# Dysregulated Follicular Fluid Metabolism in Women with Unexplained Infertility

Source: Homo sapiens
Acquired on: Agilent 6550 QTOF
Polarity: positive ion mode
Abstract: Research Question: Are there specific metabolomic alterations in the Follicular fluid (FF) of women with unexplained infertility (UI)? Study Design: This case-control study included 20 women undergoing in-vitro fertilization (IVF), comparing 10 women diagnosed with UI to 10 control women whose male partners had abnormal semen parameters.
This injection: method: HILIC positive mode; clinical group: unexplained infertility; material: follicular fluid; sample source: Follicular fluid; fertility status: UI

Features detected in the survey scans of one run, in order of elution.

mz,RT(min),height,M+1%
533.336,5.33,2.7e3,-
678.428,5.33,2.7e3,-
818.476,5.33,2.3e3,-
445.288,5.33,2.3e3,-
833.525,5.33,2.3e3,-
240.177,5.40,9.2e3,-
662.395,5.40,8.2e3,42
676.409,5.40,7.5e3,-
648.414,5.40,6.4e3,54
354.254,5.40,6.1e3,-
489.280,5.40,6.0e3,-
603.360,5.40,5.8e3,44
506.277,5.40,5.8e3,-
532.324,5.40,5.6e3,-
214.200,5.40,5.2e3,-
707.450,5.40,5.1e3,50
674.395,5.40,4.4e3,-
733.425,5.40,4.2e3,-
567.359,5.40,4.1e3,-
650.427,5.40,4.0e3,-
575.361,5.40,3.7e3,-
535.340,5.40,3.5e3,-
660.411,5.40,3.5e3,-
790.485,5.40,3.5e3,-
503.327,5.40,2.9e3,-
363.095,5.40,2.6e3,-
404.123,5.40,2.4e3,-
589.368,5.40,2.3e3,-
349.080,5.47,8.9e3,-
410.275,5.47,8.1e3,-
540.350,5.47,8.1e3,-
636.414,5.47,7.6e3,-
563.360,5.47,7.4e3,-
622.394,5.47,6.8e3,-
634.398,5.47,6.5e3,59
451.300,5.47,6.1e3,-
551.358,5.47,6.1e3,-
283.220,5.47,6.1e3,-
285.236,5.47,5.8e3,-
437.285,5.47,5.6e3,-
425.285,5.47,5.6e3,-
719.450,5.47,5.5e3,-
441.275,5.47,5.5e3,-
705.438,5.47,5.4e3,-
693.431,5.47,5.1e3,50
436.250,5.47,4.8e3,-
610.399,5.47,4.5e3,-
617.372,5.47,4.2e3,-
523.342,5.47,4.0e3,-
778.487,5.47,3.8e3,-
677.428,5.47,3.7e3,-
506.342,5.47,3.6e3,-
619.388,5.47,3.6e3,-
646.399,5.47,3.6e3,-
637.409,5.47,3.3e3,-
440.340,5.47,3.3e3,-
454.289,5.47,3.3e3,-
566.362,5.47,3.3e3,-
489.313,5.47,3.2e3,-
390.758,5.47,3.2e3,-
762.489,5.47,3.2e3,-
750.491,5.47,2.7e3,-
366.200,5.47,2.6e3,-
333.179,5.47,2.5e3,-
197.136,5.47,2.5e3,-
792.501,5.47,2.4e3,-
361.238,5.47,2.4e3,-
647.396,5.47,2.4e3,-
446.791,5.47,2.4e3,-
609.403,5.47,2.3e3,-
461.294,5.47,2.3e3,-
297.236,5.47,2.3e3,-
797.520,5.47,2.3e3,-
821.524,5.47,2.2e3,-
368.270,5.47,2.1e3,-
271.221,5.53,9.5e3,-
581.374,5.53,8.3e3,-
683.453,5.53,8.1e3,-
405.213,5.53,8.0e3,-
612.413,5.53,7.7e3,-
467.296,5.53,7.6e3,-
112.111,5.53,7.3e3,-
129.137,5.53,7.1e3,-
218.196,5.53,7.0e3,-
575.488,5.53,6.9e3,-
499.340,5.53,6.9e3,-
328.279,5.53,6.8e3,-
595.388,5.53,6.8e3,44
565.377,5.53,6.8e3,-
597.371,5.53,6.8e3,-
524.352,5.53,6.6e3,-
711.450,5.53,6.4e3,-
169.142,5.53,6.3e3,-
510.336,5.53,6.2e3,-
539.359,5.53,6.1e3,-
725.464,5.53,6.1e3,-
538.335,5.53,6.0e3,-
497.315,5.53,5.8e3,-
697.467,5.53,5.8e3,-
347.320,5.53,5.6e3,-
709.465,5.53,5.6e3,-
624.413,5.53,5.5e3,-
695.452,5.53,5.4e3,-
626.429,5.53,5.2e3,-
666.427,5.53,5.2e3,-
652.412,5.53,5.2e3,-
385.299,5.53,5.1e3,-
190.200,5.53,4.9e3,-
638.424,5.53,4.7e3,-
597.401,5.53,4.7e3,-
484.306,5.53,4.6e3,-
453.314,5.53,4.6e3,-
399.315,5.53,4.5e3,-
130.133,5.53,4.3e3,-
397.294,5.53,4.3e3,-
554.331,5.53,4.0e3,-
420.266,5.53,3.8e3,-
357.305,5.53,3.8e3,-
270.189,5.53,3.8e3,-
668.434,5.53,3.7e3,-
609.378,5.53,3.7e3,-
679.451,5.53,3.6e3,-
511.336,5.53,3.6e3,-
418.357,5.53,3.5e3,-
299.215,5.53,3.4e3,-
681.438,5.53,3.3e3,-
369.304,5.53,3.3e3,-
438.279,5.53,3.3e3,-
371.320,5.53,3.2e3,-
307.165,5.53,3.1e3,-
737.466,5.53,3.1e3,-
211.152,5.53,3.1e3,-
766.492,5.53,3.0e3,-
568.349,5.53,3.0e3,-
418.275,5.53,3.0e3,-
356.274,5.53,2.9e3,-
278.042,5.53,2.9e3,-
375.752,5.53,2.9e3,-
442.356,5.53,2.9e3,-
318.713,5.53,2.9e3,-
360.231,5.53,2.7e3,-
213.169,5.53,2.7e3,-
417.271,5.53,2.7e3,-
254.194,5.53,2.6e3,-
724.476,5.53,2.6e3,-
298.268,5.53,2.6e3,-
327.718,5.53,2.5e3,-
398.759,5.53,2.5e3,-
347.230,5.53,2.5e3,-
475.302,5.53,2.4e3,-
106.085,5.53,2.4e3,-
739.476,5.53,2.4e3,-
460.300,5.53,2.3e3,-
325.226,5.53,2.3e3,-
439.290,5.53,2.3e3,-
314.263,5.62,9.0e3,-
252.160,5.62,8.8e3,-
147.159,5.62,8.5e3,-
185.137,5.62,8.2e3,-
131.116,5.62,8.2e3,-
243.227,5.62,8.1e3,-
114.091,5.62,7.9e3,-
319.163,5.62,7.3e3,-
304.280,5.62,7.1e3,-
228.180,5.62,6.1e3,-
233.242,5.62,5.4e3,-
308.162,5.62,5.1e3,-
421.208,5.62,5.1e3,-
375.315,5.62,5.1e3,-
261.237,5.62,5.0e3,-
332.273,5.62,4.9e3,-
369.216,5.62,4.8e3,-
251.032,5.62,4.6e3,-
242.195,5.62,4.2e3,-
349.237,5.62,4.0e3,-
411.274,5.62,4.0e3,-
563.498,5.62,4.0e3,-
286.268,5.62,3.8e3,-
356.236,5.62,3.7e3,-
355.242,5.62,3.6e3,-
324.192,5.62,3.4e3,-
476.251,5.62,3.3e3,-
281.146,5.62,3.2e3,-
440.250,5.62,2.9e3,-
274.271,5.62,2.8e3,-
256.174,5.62,2.8e3,-
474.310,5.62,2.8e3,-
313.230,5.62,2.7e3,-
381.752,5.62,2.7e3,-
384.758,5.62,2.6e3,-
405.268,5.62,2.4e3,-
455.796,5.62,2.2e3,-
368.235,5.62,2.2e3,-
377.750,5.62,2.2e3,-
476.309,5.62,2.1e3,-
171.111,5.67,9.1e3,-
199.153,5.67,7.4e3,-
265.119,5.67,7.3e3,-
283.127,5.67,6.8e3,-
207.183,5.67,6.6e3,-
263.103,5.67,6.6e3,-
352.186,5.67,6.4e3,-
114.101,5.67,6.1e3,-
332.160,5.67,5.9e3,-
322.176,5.67,5.8e3,-
224.129,5.67,5.2e3,-
212.092,5.67,4.9e3,-
423.225,5.67,4.6e3,-
362.171,5.67,3.9e3,-
368.182,5.67,3.8e3,-
128.117,5.67,3.7e3,-
346.176,5.67,3.2e3,-
354.168,5.67,2.8e3,-
397.210,5.67,2.7e3,-
419.229,5.67,2.6e3,-
138.091,5.67,2.5e3,-
323.176,5.67,2.4e3,-
309.149,5.67,2.4e3,-
433.207,5.67,2.3e3,-
178.084,5.74,5.8e3,-
102.090,5.74,5.0e3,-
275.103,5.74,3.9e3,-
291.135,5.74,3.8e3,-
159.045,5.74,3.4e3,-
240.124,5.74,3.2e3,-
414.808,5.74,2.8e3,-
247.166,5.74,2.7e3,-
311.161,5.74,2.7e3,-
204.066,5.74,2.6e3,-
132.100,5.80,8.6e3,-
112.050,5.80,5.8e3,-
143.116,5.80,5.4e3,-
142.946,5.80,4.4e3,-
293.150,5.80,4.1e3,-
403.197,5.80,2.5e3,-
437.239,5.80,2.4e3,-
360.198,5.87,7.6e3,-
540.359,5.87,1.6e3,-
251.135,5.93,4.8e3,-
358.107,5.93,4.8e3,-
347.122,5.93,1.5e3,-
872.826,6.01,2.5e3,-
975.308,6.01,1.2e3,-
940.814,6.09,2.8e3,-
703.861,6.09,1.8e3,-
804.839,6.09,1.8e3,-
976.810,6.09,8.6e2,-
240.965,6.16,8.0e2,-
941.316,6.25,9.3e2,-
677.440,6.43,8.9e3,-
662.392,6.43,6.0e3,-
866.780,6.43,4.8e3,-
934.767,6.43,4.4e3,-
776.476,6.43,3.4e3,-
480.325,6.43,2.6e3,-
255.225,6.52,9.5e3,-
612.416,6.52,8.2e3,-
606.402,6.52,8.2e3,-
705.436,6.52,8.0e3,-
397.297,6.52,7.6e3,-
354.256,6.52,7.6e3,28
492.323,6.52,7.2e3,-
322.884,6.52,7.2e3,-
254.897,6.52,6.8e3,-
569.375,6.52,6.7e3,-
132.985,6.52,5.6e3,-
212.183,6.52,5.5e3,-
526.844,6.52,5.5e3,-
298.267,6.52,5.5e3,-
314.263,6.52,5.5e3,-
594.832,6.52,5.0e3,-
468.331,6.52,4.9e3,-
662.819,6.52,4.8e3,-
730.805,6.52,4.8e3,-
798.792,6.52,4.6e3,-
157.143,6.52,4.5e3,-
458.857,6.52,4.3e3,-
271.221,6.52,4.1e3,-
425.292,6.52,4.0e3,-
577.375,6.52,4.0e3,-
534.336,6.52,3.9e3,-
390.870,6.52,3.6e3,-
451.300,6.52,3.6e3,-
640.411,6.52,3.4e3,-
437.287,6.52,3.4e3,-
522.334,6.52,3.2e3,-
508.322,6.52,3.2e3,-
733.430,6.52,3.1e3,-
300.901,6.52,2.9e3,-
504.860,6.52,2.6e3,-
496.331,6.52,2.6e3,-
232.915,6.52,2.5e3,-
436.874,6.52,2.3e3,-
240.178,6.60,6.7e3,-
142.946,6.60,6.3e3,-
384.261,6.60,5.4e3,-
256.174,6.60,4.8e3,-
188.127,6.60,4.6e3,-
270.190,6.60,4.6e3,-
313.231,6.60,4.4e3,-
299.216,6.60,4.3e3,-
297.236,6.60,4.0e3,-
213.170,6.60,3.7e3,-
467.301,6.60,3.3e3,-
368.272,6.60,3.3e3,-
408.259,6.60,3.1e3,-
285.236,6.60,2.8e3,-
342.257,6.60,2.8e3,-
197.136,6.60,2.6e3,-
396.265,6.60,2.6e3,-
295.220,6.60,2.4e3,-
354.167,6.65,9.6e3,-
504.243,6.65,9.4e3,-
185.138,6.65,9.1e3,-
492.245,6.65,8.8e3,-
491.296,6.65,8.7e3,41
374.168,6.65,8.0e3,-
362.169,6.65,7.5e3,-
490.263,6.65,7.1e3,52
377.220,6.65,6.9e3,-
459.184,6.65,6.6e3,-
461.200,6.65,6.4e3,-
228.180,6.65,6.4e3,-
268.172,6.65,6.4e3,-
249.165,6.65,6.1e3,-
311.213,6.65,5.9e3,-
242.195,6.65,5.8e3,-
411.226,6.65,5.4e3,-
394.245,6.65,5.3e3,-
227.184,6.65,4.9e3,-
382.249,6.65,4.8e3,-
254.194,6.65,4.7e3,-
325.230,6.65,4.6e3,-
489.279,6.65,4.1e3,-
420.261,6.65,3.9e3,-
142.132,6.65,3.6e3,-
409.244,6.65,3.6e3,-
296.167,6.65,3.6e3,-
530.221,6.65,3.5e3,-
280.171,6.65,3.4e3,-
282.187,6.65,3.2e3,-
321.085,6.65,3.1e3,-
356.273,6.65,2.9e3,-
503.294,6.65,2.9e3,-
425.204,6.65,2.7e3,-
252.175,6.65,2.5e3,-
277.116,6.71,9.6e3,-
502.227,6.71,9.3e3,31
562.331,6.71,9.2e3,37
365.216,6.71,8.8e3,-
248.147,6.71,8.5e3,-
417.210,6.71,8.2e3,-
435.235,6.71,7.9e3,-
460.253,6.71,7.6e3,-
516.242,6.71,7.4e3,-
410.242,6.71,6.7e3,-
575.279,6.71,6.0e3,-
494.274,6.71,5.5e3,-
587.279,6.71,5.1e3,-
450.269,6.71,4.1e3,-
482.263,6.71,3.8e3,-
532.239,6.71,3.8e3,-
176.071,6.71,3.8e3,-
468.280,6.71,3.8e3,-
353.224,6.71,2.9e3,-
553.299,6.71,2.6e3,-
617.371,6.71,2.0e3,-
578.328,6.78,9.5e3,40
518.222,6.78,9.4e3,-
438.269,6.78,8.9e3,39
247.111,6.78,8.8e3,-
535.285,6.78,8.4e3,-
523.288,6.78,8.3e3,-
630.320,6.78,7.6e3,-
388.148,6.78,7.6e3,-
573.263,6.78,6.9e3,-
537.305,6.78,6.8e3,-
182.079,6.78,6.5e3,-
207.120,6.78,6.5e3,-
374.132,6.78,5.7e3,-
521.274,6.78,5.4e3,-
221.019,6.78,5.0e3,-
521.306,6.78,4.6e3,-
404.143,6.78,4.5e3,-
594.325,6.78,4.4e3,-
592.336,6.78,4.3e3,-
646.317,6.78,4.2e3,-
437.251,6.78,4.2e3,-
589.259,6.78,4.1e3,-
352.222,6.78,4.0e3,-
523.320,6.78,3.6e3,-
595.358,6.78,3.5e3,-
488.211,6.78,3.3e3,-
539.282,6.78,3.2e3,-
346.176,6.78,3.1e3,-
475.180,6.78,2.9e3,-
600.311,6.78,2.8e3,-
353.191,6.78,2.4e3,-
532.319,6.78,2.2e3,-
568.344,6.83,9.4e3,38
